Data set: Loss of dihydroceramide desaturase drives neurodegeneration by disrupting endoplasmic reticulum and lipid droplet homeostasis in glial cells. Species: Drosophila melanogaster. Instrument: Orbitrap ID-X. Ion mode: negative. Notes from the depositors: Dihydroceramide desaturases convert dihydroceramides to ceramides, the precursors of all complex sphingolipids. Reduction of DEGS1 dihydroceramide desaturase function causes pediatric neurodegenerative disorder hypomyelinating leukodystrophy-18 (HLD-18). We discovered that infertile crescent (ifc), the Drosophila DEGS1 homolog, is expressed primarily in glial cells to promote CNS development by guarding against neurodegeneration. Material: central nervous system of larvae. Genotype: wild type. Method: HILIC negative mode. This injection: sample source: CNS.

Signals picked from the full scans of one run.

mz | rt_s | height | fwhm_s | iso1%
129.019 | 524 | 3.4e3 | 21 | -
169.098 | 524 | 2.6e3 | 54 | -
122.036 | 524 | 2.2e3 | 17 | -
157.087 | 524 | 2.1e3 | 29 | -
191.020 | 526 | 2.4e4 | 25 | 10
148.040 | 526 | 1.0e4 | 300 | -
118.051 | 526 | 7.2e3 | 309 | -
138.031 | 526 | 7.2e3 | 40 | -
142.051 | 526 | 5.4e3 | 48 | -
283.259 | 526 | 5.0e3 | 19 | -
171.067 | 526 | 4.6e3 | 126 | -
130.051 | 526 | 4.1e3 | 8 | -
139.051 | 526 | 3.2e3 | 52 | -
100.040 | 526 | 3.1e3 | 11 | -
112.004 | 526 | 3.0e3 | 8 | -
87.045 | 526 | 2.9e3 | 15 | -
115.051 | 526 | 2.6e3 | 17 | -
94.030 | 526 | 2.5e3 | 38 | -
199.170 | 526 | 2.4e3 | 31 | -
146.025 | 526 | 2.4e3 | 36 | -
129.030 | 526 | 2.4e3 | 23 | -
107.050 | 526 | 2.2e3 | 13 | -
187.097 | 526 | 2.2e3 | 21 | -
212.835 | 526 | 2.0e3 | 130 | -
131.091 | 526 | 1.8e3 | 98 | -
98.025 | 528 | 2.5e4 | 21 | -
91.030 | 528 | 2.4e4 | 8 | -
112.052 | 528 | 8.1e3 | 149 | -
293.176 | 528 | 7.6e3 | 143 | -
93.000 | 528 | 5.7e3 | 34 | -
93.019 | 528 | 5.0e3 | 44 | -
133.041 | 528 | 4.7e3 | 23 | -
137.036 | 528 | 4.4e3 | 44 | -
111.056 | 528 | 3.4e3 | 17 | -
154.942 | 528 | 2.8e3 | 57 | -
132.057 | 528 | 2.8e3 | 15 | -
108.020 | 528 | 2.6e3 | 11 | -
127.897 | 528 | 2.1e3 | 71 | -
132.030 | 528 | 2.0e3 | 27 | -
130.931 | 528 | 2.0e3 | 9 | -
68.014 | 530 | 1.3e4 | 230 | -
255.229 | 530 | 1.0e4 | 23 | -
135.045 | 530 | 8.0e3 | 46 | -
157.123 | 530 | 4.2e3 | 31 | -
124.040 | 530 | 3.8e3 | 40 | -
154.026 | 530 | 3.2e3 | 61 | -
110.025 | 530 | 3.1e3 | 27 | -
112.040 | 530 | 3.0e3 | 13 | -
316.898 | 530 | 2.9e3 | 21 | -
122.025 | 530 | 2.1e3 | 21 | -
85.004 | 530 | 1.9e3 | 31 | -
196.867 | 530 | 1.9e3 | 61 | -
122.967 | 530 | 1.9e3 | 17 | -
114.936 | 532 | 6.6e3 | 34 | -
147.030 | 532 | 4.7e3 | 23 | -
107.934 | 532 | 3.9e3 | 15 | -
129.056 | 532 | 3.4e3 | 48 | -
144.020 | 532 | 3.3e3 | 82 | -
86.025 | 532 | 3.2e3 | 31 | -
111.009 | 532 | 2.8e3 | 31 | -
74.994 | 532 | 2.3e3 | 27 | -
217.021 | 532 | 2.0e3 | 38 | -
110.036 | 532 | 1.9e3 | 13 | -
134.047 | 533 | 1.2e4 | 54 | -
130.051 | 533 | 4.6e3 | 34 | -
133.014 | 533 | 3.6e3 | 31 | -
142.041 | 533 | 3.4e3 | 19 | -
81.046 | 533 | 3.0e3 | 11 | -
112.004 | 533 | 2.8e3 | 10 | -
143.108 | 533 | 2.3e3 | 54 | -
156.057 | 533 | 2.0e3 | 15 | -
104.035 | 533 | 1.9e3 | 15 | -
78.959 | 535 | 8.0e3 | 11 | -
191.016 | 535 | 4.4e3 | 10 | -
100.040 | 535 | 2.8e3 | 13 | -
107.050 | 535 | 2.4e3 | 10 | -
117.929 | 537 | 2.9e3 | 17 | -
74.025 | 539 | 2.3e4 | 10 | -
114.056 | 539 | 7.3e3 | 140 | -
83.024 | 539 | 6.9e3 | 103 | -
115.040 | 539 | 3.5e3 | 23 | -
294.916 | 539 | 3.4e3 | 44 | -
93.035 | 539 | 3.1e3 | 17 | -
135.045 | 541 | 7.8e3 | 11 | -
157.123 | 541 | 4.9e3 | 17 | -
109.041 | 541 | 4.5e3 | 33 | -
168.991 | 541 | 4.3e3 | 15 | -
93.019 | 541 | 4.1e3 | 15 | -
360.971 | 541 | 3.6e3 | 11 | -
136.040 | 541 | 2.9e3 | 13 | -
279.233 | 541 | 2.8e3 | 61 | -
192.023 | 541 | 2.7e3 | 27 | -
94.030 | 541 | 2.7e3 | 17 | -
115.051 | 541 | 2.5e3 | 29 | -
108.045 | 541 | 1.8e3 | 77 | -
111.020 | 543 | 6.3e3 | 123 | -
118.041 | 543 | 4.1e3 | 40 | -
129.019 | 543 | 3.9e3 | 13 | -
514.954 | 543 | 3.6e3 | 11 | -
272.934 | 543 | 3.5e3 | 88 | -
164.072 | 543 | 3.4e3 | 17 | -
133.014 | 543 | 2.9e3 | 15 | -
122.036 | 543 | 2.3e3 | 10 | -
157.087 | 543 | 2.2e3 | 36 | -
184.986 | 545 | 6.5e3 | 15 | -
102.020 | 545 | 5.6e3 | 236 | -
133.041 | 545 | 4.4e3 | 59 | -
196.936 | 545 | 3.6e3 | 25 | -
141.030 | 545 | 3.5e3 | 13 | -
158.036 | 545 | 3.3e3 | 38 | -
87.045 | 545 | 2.9e3 | 31 | -
74.993 | 545 | 2.7e3 | 21 | -
110.036 | 545 | 2.1e3 | 54 | -
144.066 | 545 | 2.0e3 | 40 | -
92.033 | 545 | 2.0e3 | 44 | -
127.015 | 545 | 1.9e3 | 15 | -
143.071 | 545 | 1.9e3 | 38 | -
118.918 | 545 | 1.8e3 | 31 | -
141.021 | 547 | 1.2e4 | 325 | -
97.040 | 547 | 6.3e3 | 19 | -
160.025 | 547 | 3.6e3 | 21 | -
176.961 | 547 | 3.3e3 | 15 | -
170.997 | 547 | 3.3e3 | 23 | -
110.025 | 547 | 2.9e3 | 13 | -
143.035 | 547 | 2.6e3 | 34 | -
131.035 | 547 | 2.4e3 | 92 | -
165.030 | 547 | 2.4e3 | 73 | -
194.869 | 547 | 2.1e3 | 46 | -
185.082 | 547 | 1.9e3 | 25 | -
156.057 | 547 | 1.9e3 | 94 | -
101.024 | 549 | 7.5e3 | 151 | -
107.025 | 549 | 4.8e3 | 50 | -
94.013 | 549 | 3.9e3 | 52 | -
123.056 | 549 | 2.8e3 | 25 | -
171.102 | 549 | 2.5e3 | 8 | -
579.029 | 549 | 1.9e3 | 8 | -
147.030 | 551 | 3.0e3 | 11 | -
104.035 | 551 | 1.9e3 | 13 | -
91.030 | 553 | 2.5e4 | 46 | -
78.959 | 553 | 9.4e3 | 15 | -
106.041 | 553 | 4.4e3 | 40 | -
108.020 | 553 | 3.6e3 | 27 | -
136.052 | 553 | 3.6e3 | 21 | -
141.030 | 553 | 3.3e3 | 8 | -
158.950 | 553 | 3.1e3 | 40 | -
100.040 | 553 | 3.1e3 | 46 | -
144.057 | 553 | 3.1e3 | 32 | -
392.877 | 553 | 3.0e3 | 31 | -
153.030 | 553 | 2.2e3 | 19 | -
130.931 | 553 | 2.2e3 | 42 | -
87.003 | 553 | 1.9e3 | 46 | -
98.025 | 555 | 2.3e4 | 19 | -
234.924 | 555 | 1.9e4 | 113 | -
255.229 | 555 | 1.1e4 | 19 | -
126.903 | 555 | 8.8e3 | 71 | -
526.886 | 555 | 6.8e3 | 15 | -
548.869 | 555 | 5.9e3 | 27 | -
158.036 | 555 | 3.2e3 | 8 | -
98.967 | 555 | 2.5e3 | 23 | -
135.056 | 555 | 2.1e3 | 33 | -
146.025 | 555 | 2.0e3 | 25 | -
570.849 | 555 | 2.0e3 | 19 | -
151.051 | 555 | 2.0e3 | 59 | -
96.009 | 556 | 5.9e3 | 34 | -
173.494 | 556 | 4.5e3 | 11 | -
136.040 | 556 | 3.6e3 | 56 | -
116.934 | 556 | 3.2e3 | 40 | -
200.953 | 556 | 2.6e3 | 31 | -
143.036 | 556 | 2.1e3 | 19 | -
120.057 | 558 | 3.7e3 | 55 | -
394.873 | 558 | 2.5e3 | 31 | -
125.900 | 560 | 4.9e3 | 33 | -
112.937 | 560 | 3.1e3 | 10 | -
129.019 | 560 | 3.0e3 | 10 | -
138.935 | 560 | 2.7e3 | 27 | -
122.025 | 560 | 2.7e3 | 23 | -
94.990 | 560 | 2.5e3 | 38 | -
81.046 | 560 | 2.5e3 | 21 | -
94.030 | 560 | 2.2e3 | 11 | -
117.046 | 560 | 1.9e3 | 35 | -
84.009 | 560 | 1.9e3 | 19 | -
153.030 | 560 | 1.8e3 | 62 | -
142.051 | 562 | 5.2e3 | 8 | -
137.036 | 562 | 3.9e3 | 23 | -
122.036 | 562 | 2.2e3 | 21 | -
142.041 | 564 | 3.2e3 | 36 | -
144.057 | 564 | 2.6e3 | 12 | -
86.025 | 564 | 2.6e3 | 13 | -
74.025 | 566 | 2.4e4 | 36 | -
85.029 | 566 | 3.5e3 | 29 | -
127.051 | 566 | 3.1e3 | 17 | -
132.057 | 566 | 2.7e3 | 27 | -
127.015 | 566 | 1.9e3 | 13 | -
82.041 | 566 | 1.8e3 | 81 | -
114.020 | 568 | 9.4e3 | 299 | -
135.945 | 568 | 5.1e3 | 13 | -
138.031 | 568 | 4.0e3 | 17 | -
130.051 | 568 | 3.8e3 | 8 | -
74.994 | 568 | 3.6e3 | 37 | -
129.019 | 568 | 3.4e3 | 17 | -
93.035 | 568 | 2.9e3 | 19 | -
115.040 | 568 | 2.8e3 | 19 | -
171.103 | 568 | 2.7e3 | 12 | -
327.346 | 568 | 2.6e3 | 35 | -
123.056 | 568 | 2.4e3 | 15 | -
114.936 | 570 | 6.2e3 | 12 | -
116.025 | 570 | 5.1e3 | 33 | -
173.495 | 570 | 4.5e3 | 19 | -
111.056 | 570 | 3.3e3 | 31 | -
146.025 | 570 | 2.0e3 | 19 | -
129.056 | 572 | 3.8e3 | 13 | -
125.035 | 572 | 3.6e3 | 8 | -
162.982 | 572 | 3.3e3 | 57 | -
170.997 | 572 | 2.7e3 | 21 | -
122.036 | 572 | 2.2e3 | 23 | -
326.347 | 572 | 2.0e3 | 58 | -
209.009 | 572 | 2.0e3 | 10 | -
127.015 | 572 | 1.9e3 | 10 | -
326.845 | 574 | 5.6e3 | 71 | -
142.051 | 574 | 5.1e3 | 29 | -
109.041 | 574 | 4.7e3 | 19 | -
157.123 | 574 | 4.2e3 | 21 | -
76.970 | 574 | 3.8e3 | 31 | -
112.004 | 574 | 2.6e3 | 15 | -
86.025 | 574 | 2.5e3 | 15 | -
327.845 | 574 | 2.2e3 | 29 | -
135.945 | 576 | 8.1e3 | 37 | -
130.051 | 576 | 4.2e3 | 27 | -
176.961 | 576 | 3.6e3 | 21 | -
108.020 | 576 | 3.3e3 | 15 | -
137.940 | 576 | 3.3e3 | 10 | -
81.046 | 576 | 2.6e3 | 29 | -
103.015 | 576 | 2.5e3 | 12 | -
157.087 | 576 | 1.9e3 | 15 | -
130.041 | 578 | 5.3e3 | 220 | 17
125.900 | 578 | 4.7e3 | 19 | -
136.051 | 578 | 3.2e3 | 23 | -
112.040 | 578 | 2.6e3 | 13 | -
139.051 | 578 | 2.4e3 | 17 | -
127.051 | 578 | 2.3e3 | 10 | -
118.041 | 581 | 3.4e3 | 10 | -
132.056 | 581 | 2.3e3 | 13 | -
107.050 | 581 | 2.2e3 | 31 | -
106.041 | 583 | 4.1e3 | 21 | -
124.040 | 583 | 3.7e3 | 21 | -
137.940 | 583 | 3.4e3 | 10 | -
252.934 | 583 | 3.2e3 | 115 | -
116.934 | 583 | 3.2e3 | 35 | -
115.040 | 583 | 3.0e3 | 8 | -
143.108 | 583 | 2.9e3 | 125 | -
115.051 | 583 | 2.3e3 | 25 | -
130.087 | 585 | 2.0e4 | 23 | -
78.959 | 585 | 8.4e3 | 35 | -
255.229 | 585 | 8.4e3 | 33 | -
526.886 | 585 | 5.7e3 | 23 | -
109.041 | 585 | 4.3e3 | 19 | -
138.031 | 585 | 4.3e3 | 15 | -
117.019 | 585 | 4.2e3 | 54 | -
171.103 | 585 | 3.2e3 | 17 | -
138.935 | 585 | 3.0e3 | 29 | -
164.071 | 585 | 2.9e3 | 12 | -
154.026 | 585 | 2.9e3 | 17 | -
155.046 | 585 | 2.8e3 | 62 | -
167.036 | 585 | 2.7e3 | 90 | -
86.025 | 585 | 2.6e3 | 13 | -
144.057 | 585 | 2.5e3 | 19 | -
93.008 | 585 | 2.5e3 | 15 | -
215.937 | 585 | 2.1e3 | 46 | -
212.913 | 585 | 2.0e3 | 38 | -
117.046 | 585 | 1.9e3 | 10 | -
214.933 | 585 | 1.9e3 | 48 | -
350.913 | 585 | 1.9e3 | 25 | -
98.025 | 587 | 2.3e4 | 35 | -
157.123 | 587 | 4.6e3 | 31 | -
96.009 | 587 | 3.7e3 | 15 | -
112.040 | 587 | 3.2e3 | 33 | -
105.046 | 587 | 3.0e3 | 10 | -
120.057 | 587 | 3.0e3 | 13 | -
129.019 | 587 | 2.9e3 | 13 | -
127.015 | 587 | 1.9e3 | 17 | -
114.936 | 589 | 6.7e3 | 25 | -
93.019 | 589 | 4.2e3 | 42 | -
98.967 | 589 | 2.4e3 | 10 | -
147.030 | 589 | 2.4e3 | 25 | -
125.900 | 591 | 5.0e3 | 37 | -
115.040 | 591 | 3.0e3 | 21 | -
99.926 | 593 | 4.4e3 | 15 | -
122.036 | 593 | 2.5e3 | 13 | -
160.015 | 593 | 2.0e3 | 63 | -
154.026 | 595 | 2.5e3 | 13 | -
137.940 | 595 | 2.1e3 | 25 | -
150.056 | 595 | 1.9e3 | 12 | -
91.030 | 597 | 2.3e4 | 17 | -
129.056 | 597 | 3.2e3 | 56 | -
98.967 | 597 | 2.7e3 | 21 | -
123.056 | 597 | 2.6e3 | 33 | -
93.035 | 597 | 2.4e3 | 17 | -
135.056 | 597 | 2.1e3 | 42 | -
85.004 | 597 | 1.9e3 | 12 | -
129.038 | 597 | 1.9e3 | 35 | -
90.010 | 599 | 1.7e4 | 67 | -
89.024 | 599 | 1.6e4 | 8 | -
96.009 | 599 | 4.5e3 | 25 | -
108.020 | 599 | 3.6e3 | 27 | -
129.019 | 599 | 3.3e3 | 23 | -
103.015 | 599 | 3.2e3 | 23 | -
132.057 | 599 | 2.8e3 | 23 | -
139.051 | 599 | 2.5e3 | 31 | -
87.003 | 599 | 1.9e3 | 46 | -
113.036 | 601 | 1.8e4 | 62 | -
144.975 | 601 | 5.5e3 | 42 | -
138.031 | 601 | 4.6e3 | 15 | -
137.035 | 601 | 3.9e3 | 25 | -
181.052 | 601 | 3.7e3 | 104 | -
164.072 | 601 | 3.7e3 | 19 | -
74.992 | 601 | 3.6e3 | 13 | -
392.877 | 601 | 3.5e3 | 69 | -
171.103 | 601 | 3.5e3 | 13 | -
102.056 | 601 | 3.5e3 | 13 | -
196.976 | 601 | 3.5e3 | 10 | -
100.040 | 601 | 3.2e3 | 37 | -
76.970 | 601 | 3.1e3 | 8 | -
85.029 | 601 | 3.0e3 | 15 | -
160.025 | 601 | 2.8e3 | 27 | -
162.031 | 601 | 2.0e3 | 15 | -
151.051 | 601 | 2.0e3 | 48 | -
162.067 | 601 | 1.9e3 | 60 | -
144.066 | 601 | 1.9e3 | 15 | -
191.020 | 603 | 1.0e4 | 25 | -
526.886 | 603 | 7.6e3 | 56 | -
118.041 | 603 | 3.7e3 | 19 | -
124.040 | 603 | 3.6e3 | 17 | -
110.025 | 603 | 2.8e3 | 19 | -
105.046 | 603 | 2.8e3 | 25 | -
86.025 | 603 | 2.3e3 | 15 | -
113.024 | 603 | 2.0e3 | 23 | -
724.833 | 604 | 2.0e3 | 106 | -
158.047 | 604 | 1.8e3 | 39 | -
158.036 | 606 | 3.2e3 | 62 | -
274.882 | 606 | 2.8e3 | 42 | -
89.024 | 608 | 1.7e4 | 56 | -
99.926 | 608 | 5.0e3 | 8 | -
175.960 | 608 | 4.4e3 | 75 | -
158.950 | 608 | 3.6e3 | 25 | -
336.845 | 608 | 3.3e3 | 29 | -
141.030 | 608 | 3.1e3 | 33 | -
144.057 | 608 | 3.0e3 | 35 | -
94.990 | 608 | 2.7e3 | 60 | -
107.050 | 608 | 2.6e3 | 21 | -
81.046 | 608 | 2.5e3 | 69 | -
165.030 | 608 | 2.2e3 | 44 | -
158.082 | 608 | 2.1e3 | 54 | -
157.087 | 608 | 1.8e3 | 33 | -
130.087 | 610 | 2.3e4 | 17 | -
135.045 | 610 | 8.7e3 | 88 | -
176.961 | 610 | 4.8e3 | 21 | -
130.051 | 610 | 4.5e3 | 83 | -
106.041 | 610 | 3.9e3 | 37 | -
76.970 | 610 | 3.5e3 | 15 | -
317.860 | 610 | 2.5e3 | 75 | -
414.859 | 610 | 2.3e3 | 37 | -
146.036 | 610 | 2.2e3 | 119 | -
350.913 | 610 | 2.2e3 | 15 | -
187.097 | 610 | 2.2e3 | 15 | -
388.868 | 610 | 2.0e3 | 35 | -
255.229 | 612 | 9.6e3 | 23 | -
116.927 | 612 | 7.4e3 | 10 | -
327.840 | 612 | 7.1e3 | 29 | -
116.025 | 612 | 5.3e3 | 48 | -
125.036 | 612 | 3.9e3 | 19 | -
138.935 | 612 | 3.5e3 | 29 | -
144.020 | 612 | 3.2e3 | 48 | -
394.872 | 612 | 3.0e3 | 56 | -
115.040 | 612 | 2.9e3 | 12 | -
171.139 | 612 | 2.1e3 | 123 | -
134.036 | 612 | 2.0e3 | 60 | -
172.958 | 612 | 2.0e3 | 15 | -
214.937 | 614 | 2.5e4 | 169 | -
548.869 | 614 | 7.1e3 | 62 | -
83.024 | 614 | 6.1e3 | 21 | -
157.123 | 614 | 4.9e3 | 27 | -
109.041 | 614 | 4.9e3 | 23 | -
136.040 | 614 | 3.3e3 | 65 | -
120.057 | 614 | 3.3e3 | 19 | -
93.035 | 614 | 3.3e3 | 17 | -
85.029 | 614 | 3.0e3 | 17 | -
87.045 | 614 | 2.8e3 | 15 | -
170.997 | 614 | 2.8e3 | 25 | -
127.897 | 614 | 2.3e3 | 25 | -
125.024 | 614 | 2.0e3 | 19 | -
133.052 | 614 | 2.0e3 | 23 | -
74.025 | 616 | 2.5e4 | 13 | -
372.890 | 616 | 5.9e3 | 110 | -
570.850 | 616 | 3.6e3 | 94 | -
111.056 | 616 | 3.3e3 | 31 | -
200.953 | 616 | 3.2e3 | 71 | -
116.934 | 616 | 3.2e3 | 19 | -
162.982 | 616 | 2.9e3 | 40 | -
171.103 | 616 | 2.8e3 | 19 | -
101.061 | 616 | 2.1e3 | 19 | -
